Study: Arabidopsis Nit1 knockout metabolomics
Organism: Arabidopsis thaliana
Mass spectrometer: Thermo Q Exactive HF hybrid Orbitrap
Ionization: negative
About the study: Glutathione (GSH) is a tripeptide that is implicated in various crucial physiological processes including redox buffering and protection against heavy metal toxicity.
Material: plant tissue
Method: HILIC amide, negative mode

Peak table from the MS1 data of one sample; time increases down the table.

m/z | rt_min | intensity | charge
172.0244 | 8.71 | 4.3e5 | -
98.0235 | 8.71 | 4.2e5 | -
247.0460 | 8.71 | 3.7e5 | -
353.0905 | 8.71 | 3.7e5 | -
133.0083 | 8.71 | 3.7e5 | -
311.1094 | 8.71 | 3.7e5 | -
211.0242 | 8.71 | 3.7e5 | -
339.0726 | 8.71 | 3.6e5 | -
261.0254 | 8.71 | 3.6e5 | -
119.0338 | 8.71 | 3.4e5 | -
278.9814 | 8.71 | 3.3e5 | -
239.0228 | 8.71 | 3.3e5 | -
195.0329 | 8.71 | 3.2e5 | -
132.0291 | 8.71 | 3.2e5 | -
190.0714 | 8.71 | 3.2e5 | -
216.0510 | 8.71 | 3.1e5 | -
376.0344 | 8.71 | 3.1e5 | -
352.0708 | 8.71 | 3.1e5 | -
217.0350 | 8.71 | 3.0e5 | -
320.0627 | 8.71 | 3.0e5 | -
359.0978 | 8.71 | 2.9e5 | -
242.0516 | 8.72 | 1.5e6 | -
234.0617 | 8.72 | 4.8e5 | -
133.0191 | 8.72 | 4.8e5 | -
165.0313 | 8.72 | 4.7e5 | -
165.0793 | 8.72 | 4.1e5 | -
217.0295 | 8.72 | 3.1e5 | -
354.1522 | 8.72 | 2.7e5 | -
267.0724 | 8.72 | 1.4e6 | 1
215.0323 | 8.72 | 1.2e6 | -
161.0447 | 8.72 | 6.8e5 | -
604.1740 | 8.72 | 4.7e5 | -
134.0169 | 8.73 | 1.8e6 | -
162.0764 | 8.73 | 3.1e5 | -
239.0770 | 8.75 | 2.0e6 | -
556.1653 | 8.75 | 6.6e5 | 1
579.1786 | 8.75 | 4.1e5 | -
477.1130 | 8.75 | 3.9e5 | -
475.1306 | 8.75 | 3.8e5 | -
403.0548 | 8.75 | 2.9e5 | -
